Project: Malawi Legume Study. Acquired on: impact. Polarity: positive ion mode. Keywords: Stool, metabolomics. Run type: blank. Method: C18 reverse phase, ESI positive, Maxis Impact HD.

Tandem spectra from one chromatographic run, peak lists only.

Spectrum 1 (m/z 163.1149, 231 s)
#mz  I(rel) %
84.9618  58
102.9818  45
103.0575  39
121.1017  43
128.0541  39
137.0526  76
139.9514  36
140.0592  54
141.0770  50
149.0645  84
151.0655  89
152.0480  37
158.9922  41
160.0703  100

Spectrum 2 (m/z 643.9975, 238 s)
#mz  I(rel) %
179.0129  78
302.9718  86
331.2121  81
370.9318  100
419.8427  78
456.8910  72
480.7719  78
487.0149  89
489.8374  86
494.8905  72
496.2588  86
507.9584  89
514.9727  72
578.9805  78

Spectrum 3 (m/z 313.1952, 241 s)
#mz  I(rel) %
84.9626  8
149.0587  26
178.0247  5
192.0246  5
202.0105  6
210.1221  5
230.9794  5
249.9957  6
281.0462  6
284.0067  6
311.1154  5
311.2533  5
311.6845  6
313.1982  100

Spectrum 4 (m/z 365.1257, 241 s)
#mz  I(rel) %
159.0486  79
164.9175  64
188.9101  100
200.0640  64
219.0720  64
226.9655  83
235.0761  50
242.9545  64
253.8890  76
261.9540  67
267.1681  76
290.9004  62
319.9579  74
363.1753  55

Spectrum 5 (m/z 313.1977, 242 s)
#mz  I(rel) %
98.9861  9
105.0358  13
123.0911  9
149.0592  90
189.0665  8
210.1545  8
218.1025  8
239.0088  7
239.0647  7
248.9867  8
257.9040  11
291.0974  8
311.1042  9
313.1993  100

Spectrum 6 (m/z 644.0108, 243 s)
#mz  I(rel) %
254.0251  8
376.9033  12
392.7068  10
432.9439  9
432.9975  9
433.2612  11
511.0419  10
519.2592  10
522.7316  10
532.0796  9
567.4274  10
568.3948  10
584.9609  9
644.0152  100

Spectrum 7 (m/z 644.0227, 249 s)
#mz  I(rel) %
123.0880  62
193.1279  67
220.9664  67
270.8810  100
301.1291  58
318.9555  64
329.4017  67
340.2214  73
381.3406  60
408.9699  67
475.3609  84
537.4318  62
572.2272  67
598.9342  67

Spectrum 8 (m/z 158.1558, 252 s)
#mz  I(rel) %
97.9606  5
98.1016  9
102.0928  6
114.9681  11
115.9532  5
117.9549  6
134.0081  7
134.9808  7
135.9682  12
142.9806  6
158.1528  100

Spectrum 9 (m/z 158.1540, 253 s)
#mz  I(rel) %
74.9305  5
76.9269  5
84.9584  6
102.9416  5
105.0307  6
121.0121  8
131.0958  8
134.0439  8
135.9608  7
142.9999  6
146.0264  6
146.9489  6
153.9555  5
158.1557  100

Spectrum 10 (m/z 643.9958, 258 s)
#mz  I(rel) %
156.1745  64
199.1077  84
213.0496  62
250.0136  67
285.1705  62
412.9924  73
467.2052  71
479.2284  62
520.2742  100
537.9277  73
545.0168  62
545.0953  76
596.0488  73
637.7260  64

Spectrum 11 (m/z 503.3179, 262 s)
#mz  I(rel) %
130.1056  9
135.1146  10
188.1146  7
198.0381  7
233.1705  10
269.8303  9
333.1821  9
336.0409  8
361.0011  10
404.4296  7
450.7956  8
455.3425  7
456.8492  7
503.3184  100

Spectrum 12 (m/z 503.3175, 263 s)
#mz  I(rel) %
158.8837  12
187.0047  7
199.9265  8
220.0187  7
235.0927  9
321.0077  8
354.0623  7
370.9037  7
415.4936  13
421.9660  8
444.5085  12
457.0061  13
462.9665  8
503.3216  100

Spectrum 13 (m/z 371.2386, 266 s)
#mz  I(rel) %
157.9808  11
188.0596  10
206.9297  9
221.0345  10
247.9305  12
279.8998  11
330.0368  9
342.3868  11
349.2392  9
355.0804  10
368.8574  9
369.2898  9
369.3511  22
371.2410  100

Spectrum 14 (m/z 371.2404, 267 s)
#mz  I(rel) %
98.0996  6
132.0119  7
183.1135  7
247.9354  10
276.9059  8
293.1709  7
329.2011  10
338.0306  6
338.9913  6
348.4289  8
349.0062  9
360.0219  9
369.3052  6
371.2393  100

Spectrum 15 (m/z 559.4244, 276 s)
#mz  I(rel) %
97.1029  18
116.9210  21
156.9814  22
175.1381  17
194.9723  21
319.3401  22
362.3399  23
364.9305  17
385.9815  26
515.0501  17
516.4839  20
541.3943  100
547.5746  21
557.2666  23

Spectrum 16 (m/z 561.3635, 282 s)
#mz  I(rel) %
202.0135  9
204.8854  9
218.9936  12
257.0869  9
264.9010  9
283.0313  10
357.3600  9
378.3039  9
391.1832  9
437.0684  9
452.0782  10
459.8557  11
492.8601  11
561.3600  100

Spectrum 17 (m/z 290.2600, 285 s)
#mz  I(rel) %
125.0284  23
133.0124  26
177.0926  32
190.9997  27
195.0312  20
201.1686  22
230.9998  29
233.1080  28
242.2489  100
247.1290  41
271.8942  26
278.9500  20
288.2529  34
288.2894  41

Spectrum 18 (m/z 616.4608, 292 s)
#mz  I(rel) %
186.9633  53
212.9196  44
233.1730  49
243.9389  47
245.9385  78
247.9318  69
285.9484  43
351.9573  52
367.2654  41
455.9780  67
540.0037  63
596.8640  45
599.4409  51
616.4576  100

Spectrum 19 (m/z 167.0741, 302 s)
#mz  I(rel) %
84.9611  100
102.9024  7
102.9646  9
124.0864  28
125.0839  5
125.9861  20
126.0680  7
131.9759  7
143.9951  15
149.0575  10
162.0080  15
162.0614  10

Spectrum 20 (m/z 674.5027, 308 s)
#mz  I(rel) %
175.1282  67
365.1479  62
406.0607  52
408.4991  46
467.0859  56
468.8642  60
540.4390  100
584.8821  63
590.4344  60
610.2574  50
622.3539  67
628.0231  46
631.9668  50
674.5101  77

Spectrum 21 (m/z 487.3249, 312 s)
#mz  I(rel) %
162.1125  12
185.1191  7
252.9603  6
296.9422  7
357.9604  7
394.9767  7
399.1761  7
415.9254  7
416.9977  7
443.4593  9
445.2764  15
448.8946  6
459.0269  6
487.3246  100

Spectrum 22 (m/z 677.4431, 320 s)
#mz  I(rel) %
146.0914  7
217.8919  7
218.8865  7
324.1260  8
350.8411  8
438.9467  7
455.9428  10
464.6665  12
538.5153  7
554.8436  7
560.4955  10
578.0375  8
616.8655  8
677.4431  100

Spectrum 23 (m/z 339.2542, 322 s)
#mz  I(rel) %
185.1666  5
270.9399  3
280.1213  3
280.2259  4
292.9149  4
301.9763  3
308.9018  3
316.1468  5
317.8536  3
323.2301  3
331.2115  3
337.0416  7
337.1029  100
337.1615  4

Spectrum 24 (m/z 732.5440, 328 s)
#mz  I(rel) %
117.0920  40
175.1354  27
399.0227  18
407.2941  23
415.2536  18
470.8380  19
478.5163  23
504.0456  18
532.2868  17
643.0267  19
676.6844  17
709.0602  18
717.5441  26
732.5457  100

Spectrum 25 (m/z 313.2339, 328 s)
#mz  I(rel) %
127.0366  8
136.0072  8
149.0579  36
176.9812  12
180.9596  11
191.0144  18
217.0922  10
230.9778  10
234.9289  9
254.0855  8
267.0772  18
293.2211  8
309.9921  10
313.2329  100

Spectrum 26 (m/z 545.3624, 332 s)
#mz  I(rel) %
140.9935  8
164.9202  7
185.0956  7
259.9881  7
371.1649  7
417.0091  7
429.2856  8
454.1887  7
493.5089  7
494.0609  8
503.3395  10
510.4822  7
515.4833  7
545.3705  100

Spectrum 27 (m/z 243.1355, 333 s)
#mz  I(rel) %
131.0833  7
200.0998  5
219.0812  5
221.0002  4
240.9961  7
241.1090  5
243.1344  100

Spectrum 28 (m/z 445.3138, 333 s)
#mz  I(rel) %
109.1000  7
172.0614  8
275.1518  10
304.9568  6
339.0372  6
370.1979  7
372.9345  7
419.1935  8
424.7371  6
425.2801  7
430.2628  7
437.1885  8
443.3494  8
445.3168  100

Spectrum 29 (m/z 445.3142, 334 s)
#mz  I(rel) %
167.0554  8
237.1038  10
273.0003  10
285.1283  12
286.9508  14
322.9987  9
378.0239  10
397.4323  9
403.1743  8
404.6675  10
419.1654  20
423.5105  11
425.2521  11
445.3161  100

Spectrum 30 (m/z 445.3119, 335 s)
#mz  I(rel) %
135.0024  6
193.0102  6
233.0352  8
277.1423  6
383.8904  8
390.0727  8
398.1844  6
410.9139  6
412.0507  11
419.1807  12
420.1570  6
424.4783  6
436.8321  6
445.3159  100

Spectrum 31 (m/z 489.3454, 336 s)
#mz  I(rel) %
85.0296  11
158.9900  9
163.1155  8
200.0277  7
212.9440  9
220.9327  9
332.9525  9
403.0623  8
437.1990  15
438.0553  8
470.2098  8
472.6929  9
482.3128  8
489.3396  100

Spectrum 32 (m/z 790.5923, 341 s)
#mz  I(rel) %
154.0018  65
168.0394  53
184.0460  48
233.1716  35
261.0249  35
268.9176  53
553.0464  48
611.3712  39
612.0203  45
624.7569  36
644.0163  48
744.6935  42
769.0909  47
790.5866  100

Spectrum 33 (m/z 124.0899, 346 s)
#mz  I(rel) %
97.0303  6
124.0870  100

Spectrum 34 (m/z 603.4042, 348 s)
#mz  I(rel) %
90.0647  8
98.9842  8
166.0457  11
175.0769  11
213.1139  10
255.2501  11
341.2927  9
364.3059  9
385.1924  8
395.8490  11
543.9622  9
573.5167  9
582.3327  9
603.4068  100

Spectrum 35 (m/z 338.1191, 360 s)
#mz  I(rel) %
123.1184  62
133.1023  73
176.0419  81
177.0651  86
197.0458  54
217.1129  68
219.1702  57
233.0255  65
240.9450  76
278.8859  59
292.1637  57
298.1174  73
306.0687  100
316.0349  76

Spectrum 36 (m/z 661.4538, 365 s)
#mz  I(rel) %
152.8809  8
191.7873  11
246.9118  10
255.1215  12
273.1688  8
274.1805  12
279.0542  8
291.1702  7
299.2694  9
488.3337  8
522.5347  14
629.3195  8
647.3371  8
661.4476  100

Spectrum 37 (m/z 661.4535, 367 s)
#mz  I(rel) %
105.0125  9
126.9461  10
133.0923  7
198.0203  9
226.0365  7
263.0709  7
269.9647  8
303.0975  9
303.1764  9
316.3483  10
393.9796  12
438.1760  7
569.5125  9
661.4508  100

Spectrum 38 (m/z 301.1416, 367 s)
#mz  I(rel) %
97.9837  9
99.1080  9
128.0658  10
153.8683  8
176.9742  10
185.1111  9
193.1627  11
215.0560  7
237.0330  9
265.1157  8
282.1648  9
283.2700  11
299.2596  7
301.1372  100

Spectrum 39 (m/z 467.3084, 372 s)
#mz  I(rel) %
81.0310  8
95.0826  9
109.1010  10
133.0019  9
134.0595  9
175.0180  8
195.0162  7
267.1108  7
334.8112  8
401.0140  8
405.0956  7
412.8986  8
413.3581  9
467.3099  100

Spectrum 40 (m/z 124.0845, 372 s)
#mz  I(rel) %
109.9431  6
122.0216  5
124.0872  100

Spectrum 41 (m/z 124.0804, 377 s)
#mz  I(rel) %
79.0535  69
83.0623  100

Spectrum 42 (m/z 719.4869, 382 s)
#mz  I(rel) %
164.0048  5
204.1288  6
262.9352  9
324.9171  6
338.1308  8
506.7941  5
523.4058  6
534.7737  6
676.1942  5
681.2591  5
704.4834  9
706.5465  7
716.5531  6
719.4901  100

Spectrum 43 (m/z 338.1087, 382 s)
#mz  I(rel) %
80.9478  11
137.0386  10
163.0436  12
188.9667  13
207.1410  12
237.1893  11
245.9438  13
253.9313  12
256.0753  17
292.8990  18
331.2180  13
333.2161  11
335.6524  24
338.1071  100

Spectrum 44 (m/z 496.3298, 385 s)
#mz  I(rel) %
123.0433  7
186.1292  7
194.9622  7
217.9827  8
265.0562  9
300.1844  8
313.2666  14
315.0149  7
385.2821  7
404.2948  7
444.8056  7
472.0378  8
494.2134  7
496.3333  100

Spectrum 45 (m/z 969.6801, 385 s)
#mz  I(rel) %
163.0382  7
401.8648  6
422.8822  7
471.4363  9
518.1517  7
597.7834  7
623.6107  10
664.9914  6
717.0697  8
745.7804  8
783.6550  8
926.9996  7
928.0303  6
969.6736  100

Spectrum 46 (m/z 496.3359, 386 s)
#mz  I(rel) %
85.0313  6
117.0911  14
121.0995  6
133.0888  7
194.9384  8
256.9692  6
301.9935  8
307.8887  6
322.3100  6
333.1386  9
386.2641  6
437.0290  7
494.3244  11
496.3322  100

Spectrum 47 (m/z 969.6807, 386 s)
#mz  I(rel) %
99.0865  6
104.0438  8
194.9557  5
205.0338  4
233.1705  9
368.3976  5
464.9226  5
466.2202  6
567.0213  5
602.7420  5
687.0327  5
831.9637  5
935.9557  7
969.6708  100

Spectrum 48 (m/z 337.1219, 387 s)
#mz  I(rel) %
126.0422  79
137.0915  65
149.0240  68
164.8739  71
186.8793  65
195.9802  85
231.0699  82
232.9142  65
235.0575  74
259.8933  100
262.9962  88
277.1471  65
335.2410  71
335.2951  68

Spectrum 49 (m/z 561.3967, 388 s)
#mz  I(rel) %
89.0619  16
104.9716  8
116.0688  8
164.0030  8
184.0805  11
339.8733  7
432.2031  8
501.2658  7
502.2110  8
525.9883  8
529.4723  8
530.0544  10
559.3382  10
561.4008  100

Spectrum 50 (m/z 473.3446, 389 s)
#mz  I(rel) %
155.0962  10
218.9866  10
233.1721  17
240.1161  8
252.9718  10
263.9622  7
277.0122  10
345.2588  8
381.0085  9
432.8881  8
436.1278  10
438.2150  9
448.0238  10
473.3458  100

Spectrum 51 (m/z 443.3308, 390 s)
#mz  I(rel) %
134.8996  5
274.0154  10
287.6869  5
310.0245  6
331.2228  6
348.9566  6
359.0208  9
418.9019  5
422.7720  6
425.2647  7
432.8061  7
441.1839  9
441.2877  5
443.3370  100

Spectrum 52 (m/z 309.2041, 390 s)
#mz  I(rel) %
102.0526  9
153.0977  7
181.0153  5
208.0127  9
210.8972  13
250.1208  5
257.1719  9
287.2012  5
309.2058  100

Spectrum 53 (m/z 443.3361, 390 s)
#mz  I(rel) %
117.0903  6
124.9977  7
153.0604  6
158.9614  7
247.0206  7
258.0610  7
268.9661  8
282.9105  8
326.9039  8
332.2284  8
345.9001  7
425.1468  7
438.5187  6
443.3333  100

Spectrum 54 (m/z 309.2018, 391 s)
#mz  I(rel) %
80.9507  8
90.9771  9
97.9818  9
112.1216  8
144.0020  9
186.8840  7
209.1516  9
223.1051  9
266.3049  8
285.1130  8
299.6866  10
307.1450  16
307.2541  7
309.2064  100

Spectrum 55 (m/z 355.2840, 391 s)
#mz  I(rel) %
94.0429  10
97.1057  8
103.0767  10
117.0704  7
136.9477  8
173.1327  9
179.9735  8
184.0732  8
319.1415  7
331.2970  18
331.8964  12
337.2809  7
351.1471  14
355.2831  100

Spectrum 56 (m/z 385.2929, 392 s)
#mz  I(rel) %
159.0316  5
184.0737  9
207.0151  7
218.9080  10
226.1509  9
323.2345  8
324.3214  10
385.2918  100

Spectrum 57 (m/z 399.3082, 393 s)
#mz  I(rel) %
86.0992  4
115.9617  4
206.0331  4
208.9589  5
296.2961  4
307.1994  5
320.1089  4
337.1009  4
346.9497  4
368.0015  4
368.2393  4
372.7704  5
391.0995  4
399.3081  100

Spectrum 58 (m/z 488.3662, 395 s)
#mz  I(rel) %
117.0957  89
151.0712  71
195.0345  54
216.9196  54
271.0442  77
296.2895  54
320.0692  74
374.9820  74
387.1604  89
394.8126  86
411.2222  51
417.2157  100
446.2301  54
485.3392  74

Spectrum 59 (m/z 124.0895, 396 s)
#mz  I(rel) %
84.9623  8
99.9470  2
107.0578  4
124.0876  100

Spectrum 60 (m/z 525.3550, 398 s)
#mz  I(rel) %
98.9830  10
99.0837  9
142.0350  9
173.0229  22
227.2455  9
327.1931  9
341.2584  9
341.3038  62
352.2091  9
354.2778  9
370.1396  10
421.2728  28
509.4119  12
525.3473  100

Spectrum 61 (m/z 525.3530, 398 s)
#mz  I(rel) %
106.0514  16
127.0234  6
183.2115  6
190.9126  6
216.1422  6
260.0399  10
327.2055  15
341.3080  30
342.3075  9
421.2722  10
466.2504  6
509.3962  16
523.3849  8
525.3532  100

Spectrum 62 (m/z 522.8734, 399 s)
#mz  I(rel) %
85.1005  40
89.0671  35
106.0516  38
149.1364  43
188.1302  38
193.1620  38
233.1775  56
244.1616  59
292.9314  38
316.9212  38
341.3122  100
387.2676  40
421.2646  38
509.4147  34

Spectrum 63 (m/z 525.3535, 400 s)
#mz  I(rel) %
83.0861  6
106.0511  10
117.0875  16
184.0784  6
186.1289  21
233.1743  8
260.0530  11
327.2135  6
341.3083  33
342.3051  10
370.3370  7
410.0092  7
421.2675  9
525.3514  100

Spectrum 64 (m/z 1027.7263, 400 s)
#mz  I(rel) %
118.9637  10
315.0135  6
337.1189  5
352.8841  6
486.1531  9
783.0557  6
790.4832  6
846.4934  5
854.4372  5
870.8805  5
981.4645  6
1001.7374  6
1024.1206  7
1027.7137  100

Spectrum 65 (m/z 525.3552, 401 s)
#mz  I(rel) %
88.0408  4
106.0529  10
186.1265  5
260.0518  6
273.1800  6
341.3094  13
354.2156  5
354.2956  6
421.2755  6
508.3034  9
509.3946  11
510.4079  10
514.3712  12
525.3527  100

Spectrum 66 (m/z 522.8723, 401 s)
#mz  I(rel) %
116.9944  40
145.0972  34
201.0185  36
225.2172  30
231.1364  37
249.1357  37
262.9245  27
263.2548  31
273.1860  40
341.0728  36
341.3119  100
356.1479  31
502.2668  34
508.2859  31

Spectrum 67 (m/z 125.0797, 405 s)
#mz  I(rel) %
83.0621  100
84.9624  40
102.9741  60

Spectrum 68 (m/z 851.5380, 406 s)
#mz  I(rel) %
128.9574  11
132.0371  9
140.0753  7
176.0384  8
199.9814  8
201.0047  7
226.9505  8
472.7091  10
530.0334  9
598.8885  9
723.5145  9
808.9419  9
848.6075  8
851.5318  100

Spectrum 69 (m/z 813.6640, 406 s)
#mz  I(rel) %
86.0984  5
98.9589  5
181.0218  5
184.0726  100
185.0717  10
264.2687  17
282.2786  6
309.1315  6
517.2456  6
533.0505  6
551.4776  8
552.5269  12
554.5298  6
667.8099  6

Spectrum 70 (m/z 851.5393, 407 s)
#mz  I(rel) %
86.1001  7
158.9644  8
326.3012  6
496.0581  7
526.9386  6
688.1553  6
708.9566  6
712.9352  12
786.5427  7
813.0504  8
831.0865  6
849.3893  7
849.5953  6
851.5298  100

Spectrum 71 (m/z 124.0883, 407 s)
#mz  I(rel) %
83.0619  5
124.0872  100

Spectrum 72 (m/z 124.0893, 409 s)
#mz  I(rel) %
84.0687  3
90.9471  3
107.0688  6
124.0880  100

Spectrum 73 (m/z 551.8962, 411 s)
#mz  I(rel) %
117.0920  100
194.0537  43
204.1579  62
300.8460  38
332.2094  43
347.9639  35
367.1985  40
372.4206  48
390.9239  40
450.8618  35
489.0352  40
493.2857  40
503.4060  48
525.2759  42

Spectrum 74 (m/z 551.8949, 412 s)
#mz  I(rel) %
117.0907  48
118.9870  63
166.0654  44
190.1653  69
288.9185  52
369.3391  48
442.1549  48
447.2808  63
459.1307  46
515.3739  57
537.2493  56
543.4104  100
546.5276  61
549.2866  52

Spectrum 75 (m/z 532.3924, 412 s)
#mz  I(rel) %
99.0818  17
117.0923  100
120.9616  8
133.0920  8
136.0115  7
137.1088  9
164.0069  10
175.1343  34
176.1351  7
281.0350  10
332.9517  9
341.1399  8
352.9589  8
380.8908  13

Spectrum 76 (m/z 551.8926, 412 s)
#mz  I(rel) %
81.0290  59
99.0465  59
117.0897  84
127.0195  77
186.1279  75
268.1562  84
274.0107  73
291.1949  75
313.1931  61
318.1168  73
369.3492  100
421.7461  59
543.3591  95
543.8800  100

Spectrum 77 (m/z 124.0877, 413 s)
#mz  I(rel) %
107.0221  6
124.0874  100

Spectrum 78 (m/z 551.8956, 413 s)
#mz  I(rel) %
195.9672  60
200.1514  62
215.1373  75
233.1726  65
246.9716  60
273.1566  62
291.2020  95
329.1966  70
437.1569  62
486.0282  90
510.5243  65
516.3154  100
545.3955  75
551.8999  68

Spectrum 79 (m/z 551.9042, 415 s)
#mz  I(rel) %
101.0953  67
117.0937  59
175.0925  59
175.1297  64
184.0764  79
244.1697  59
269.0455  74
281.1491  59
312.7830  82
441.0345  59
445.4312  64
508.0246  77
516.3290  77
550.2734  100

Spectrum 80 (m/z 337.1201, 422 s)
#mz  I(rel) %
80.9501  100
85.0956  50
95.0892  46
97.1031  84
128.1149  92
163.1451  48
214.9020  68
215.8699  64
216.0002  54
251.2325  56
268.2558  62
282.2867  54
307.0969  54
321.3153  62

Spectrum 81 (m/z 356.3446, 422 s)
#mz  I(rel) %
97.1039  9
113.0412  8
163.1185  8
191.1384  9
198.0548  11
226.0699  13
283.1815  11
283.2855  10
295.3171  10
296.1613  10
313.2932  28
322.3250  9
331.3017  29
338.3409  100

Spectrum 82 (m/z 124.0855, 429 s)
#mz  I(rel) %
83.0625  10
84.0550  5
91.0516  4
110.0593  7
124.0885  100

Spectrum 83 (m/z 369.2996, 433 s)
#mz  I(rel) %
147.1069  6
186.7938  9
195.1018  5
203.1819  8
214.9330  6
215.0002  6
287.8409  6
307.1581  6
310.1637  9
311.0872  7
314.9646  5
320.9926  5
362.3176  6
369.2951  100

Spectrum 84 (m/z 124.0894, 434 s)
#mz  I(rel) %
81.0390  4
83.0632  4
107.0582  2
124.0865  100

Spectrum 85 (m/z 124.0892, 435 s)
#mz  I(rel) %
107.0652  6
116.9716  4
124.0867  100

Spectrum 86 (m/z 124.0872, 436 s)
#mz  I(rel) %
82.0654  4
124.0855  100

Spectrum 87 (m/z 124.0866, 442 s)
#mz  I(rel) %
82.0650  3
124.0875  100

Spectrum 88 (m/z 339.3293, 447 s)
#mz  I(rel) %
97.1053  8
121.1040  5
125.1046  10
137.1319  6
143.1056  8
149.1334  5
168.8710  6
269.2530  5
293.0296  5
305.3178  7
326.9113  6
332.1999  6
337.0409  6
337.1050  100

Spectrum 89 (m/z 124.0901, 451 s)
#mz  I(rel) %
83.0630  2
97.0732  3
107.0587  4
116.9701  4
124.0875  100

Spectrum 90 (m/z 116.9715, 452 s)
#mz  I(rel) %
74.9345  67
93.9575  39
116.9732  100

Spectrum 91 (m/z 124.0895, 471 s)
#mz  I(rel) %
107.0725  1
116.9744  1
124.0876  100
